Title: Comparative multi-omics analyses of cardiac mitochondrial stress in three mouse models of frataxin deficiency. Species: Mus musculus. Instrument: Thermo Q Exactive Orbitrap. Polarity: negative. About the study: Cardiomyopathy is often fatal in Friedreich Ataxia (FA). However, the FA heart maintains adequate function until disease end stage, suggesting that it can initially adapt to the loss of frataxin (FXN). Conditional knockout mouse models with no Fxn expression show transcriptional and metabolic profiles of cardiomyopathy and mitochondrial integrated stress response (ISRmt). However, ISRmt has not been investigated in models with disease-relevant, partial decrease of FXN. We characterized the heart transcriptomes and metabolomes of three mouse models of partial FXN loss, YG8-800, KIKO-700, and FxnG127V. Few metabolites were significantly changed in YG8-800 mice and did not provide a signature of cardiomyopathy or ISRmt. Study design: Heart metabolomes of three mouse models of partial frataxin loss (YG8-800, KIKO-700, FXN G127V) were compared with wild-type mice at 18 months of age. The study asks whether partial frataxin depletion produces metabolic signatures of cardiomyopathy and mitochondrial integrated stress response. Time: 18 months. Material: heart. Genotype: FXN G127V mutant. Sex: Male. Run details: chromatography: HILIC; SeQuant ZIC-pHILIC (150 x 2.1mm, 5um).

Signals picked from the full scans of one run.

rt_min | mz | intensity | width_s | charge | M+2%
9.13 | 139.023 | 2.0e4 | 69 | - | -
9.13 | 181.085 | 1.9e4 | 9 | - | -
9.13 | 260.981 | 1.6e4 | 14 | - | -
9.13 | 150.948 | 1.4e4 | 6 | - | -
9.15 | 92.928 | 5.1e4 | 16 | - | -
9.15 | 285.026 | 2.9e4 | 48 | - | -
9.15 | 284.030 | 2.8e4 | 47 | - | -
9.15 | 538.998 | 1.8e4 | 35 | - | -
9.15 | 132.066 | 1.8e4 | 32 | - | -
9.15 | 425.040 | 1.5e4 | 30 | - | -
9.17 | 359.014 | 9.8e4 | 41 | - | -
9.17 | 159.077 | 5.0e4 | 26 | - | -
9.17 | 121.944 | 4.1e4 | 21 | - | -
9.17 | 274.962 | 4.1e4 | 42 | - | -
9.17 | 135.945 | 3.4e4 | 64 | - | -
9.17 | 94.925 | 3.4e4 | 15 | - | -
9.17 | 463.012 | 2.9e4 | 42 | - | -
9.17 | 187.047 | 1.8e4 | 12 | - | -
9.17 | 125.900 | 1.8e4 | 36 | - | -
9.17 | 144.981 | 1.4e4 | 47 | - | -
9.20 | 119.947 | 1.2e5 | 23 | - | -
9.20 | 176.981 | 8.9e4 | 38 | - | -
9.20 | 206.994 | 2.8e4 | 13 | - | -
9.20 | 125.991 | 2.2e4 | 10 | - | -
9.20 | 137.967 | 1.8e4 | 47 | - | -
9.20 | 340.987 | 1.7e4 | 7 | - | -
9.22 | 209.969 | 4.3e4 | 18 | - | -
9.22 | 317.018 | 2.5e4 | 15 | - | -
9.22 | 182.950 | 2.3e4 | 14 | - | -
9.24 | 168.078 | 8.2e4 | 13 | - | -
9.24 | 194.955 | 4.7e4 | 48 | - | -
9.24 | 523.020 | 3.2e4 | 38 | - | -
9.24 | 128.018 | 1.5e4 | 32 | - | -
9.24 | 173.118 | 1.5e4 | 33 | - | -
9.26 | 137.010 | 2.0e4 | 63 | - | -
9.26 | 276.959 | 1.7e4 | 38 | - | -
9.26 | 228.009 | 1.5e4 | 11 | - | -
9.26 | 106.981 | 1.3e4 | 11 | - | -
9.26 | 170.082 | 1.2e4 | 13 | - | -
9.26 | 127.999 | 1.1e4 | 19 | - | -
9.28 | 114.031 | 6.9e4 | 22 | - | -
9.28 | 220.032 | 3.6e4 | 15 | - | -
9.28 | 318.932 | 2.0e4 | 20 | - | -
9.28 | 177.048 | 2.0e4 | 19 | - | -
9.28 | 158.034 | 1.9e4 | 14 | - | -
9.28 | 188.035 | 1.9e4 | 42 | - | -
9.28 | 172.025 | 1.4e4 | 14 | - | -
9.28 | 183.041 | 1.3e4 | 26 | - | -
9.30 | 190.072 | 2.5e4 | 14 | - | -
9.30 | 381.051 | 1.9e4 | 17 | - | -
9.30 | 205.025 | 1.3e4 | 13 | - | -
9.30 | 186.041 | 1.2e4 | 12 | - | -
9.32 | 239.040 | 8.7e4 | 19 | - | -
9.32 | 173.093 | 7.4e4 | 14 | - | -
9.32 | 315.026 | 3.0e4 | 18 | - | -
9.32 | 321.043 | 2.9e4 | 22 | - | -
9.32 | 397.029 | 2.6e4 | 19 | - | -
9.32 | 182.009 | 2.3e4 | 75 | - | -
9.32 | 217.020 | 1.5e4 | 12 | - | -
9.32 | 125.047 | 1.4e4 | 13 | - | -
9.32 | 103.059 | 1.3e4 | 9 | - | -
9.34 | 171.066 | 7.8e4 | 19 | - | -
9.34 | 149.045 | 7.4e4 | 18 | - | -
9.34 | 135.031 | 5.8e4 | 66 | - | -
9.34 | 214.995 | 4.2e4 | 19 | - | -
9.34 | 193.013 | 3.0e4 | 20 | - | -
9.34 | 242.014 | 3.0e4 | 22 | - | -
9.34 | 108.997 | 2.6e4 | 17 | - | -
9.34 | 164.994 | 2.6e4 | 68 | - | -
9.34 | 356.965 | 2.2e4 | 40 | - | -
9.34 | 127.076 | 1.5e4 | 40 | - | -
9.34 | 204.026 | 1.3e4 | 10 | - | -
9.36 | 97.004 | 2.7e4 | 22 | - | -
9.36 | 150.042 | 2.3e4 | 36 | - | -
9.36 | 236.992 | 1.8e4 | 28 | - | -
9.36 | 216.992 | 1.7e4 | 30 | - | -
9.36 | 168.041 | 1.5e4 | 36 | - | -
9.36 | 149.945 | 1.3e4 | 31 | - | -
9.36 | 271.105 | 1.2e4 | 10 | - | -
9.36 | 138.003 | 1.2e4 | 8 | - | -
9.39 | 192.088 | 1.1e5 | 14 | - | -
9.39 | 173.057 | 2.4e4 | 23 | - | -
9.39 | 157.025 | 1.9e4 | 66 | - | -
9.39 | 299.048 | 1.9e4 | 12 | - | -
9.39 | 195.041 | 1.4e4 | 18 | - | -
9.41 | 204.000 | 2.2e4 | 41 | - | -
9.41 | 119.039 | 1.7e4 | 32 | - | -
9.41 | 419.064 | 1.6e4 | 12 | - | -
9.41 | 110.044 | 1.4e4 | 12 | - | -
9.41 | 158.127 | 1.4e4 | 28 | - | -
9.41 | 316.116 | 1.3e4 | 8 | - | -
9.41 | 152.072 | 1.3e4 | 27 | - | -
9.43 | 318.096 | 3.0e4 | 16 | - | -
9.43 | 89.007 | 2.7e4 | 75 | - | -
9.43 | 241.093 | 2.3e4 | 19 | - | -
9.43 | 109.001 | 2.2e4 | 27 | - | -
9.43 | 345.115 | 1.9e4 | 16 | - | -
9.45 | 282.119 | 2.9e4 | 17 | - | -
9.45 | 168.033 | 1.8e4 | 9 | - | -
9.45 | 201.113 | 1.4e4 | 17 | - | -
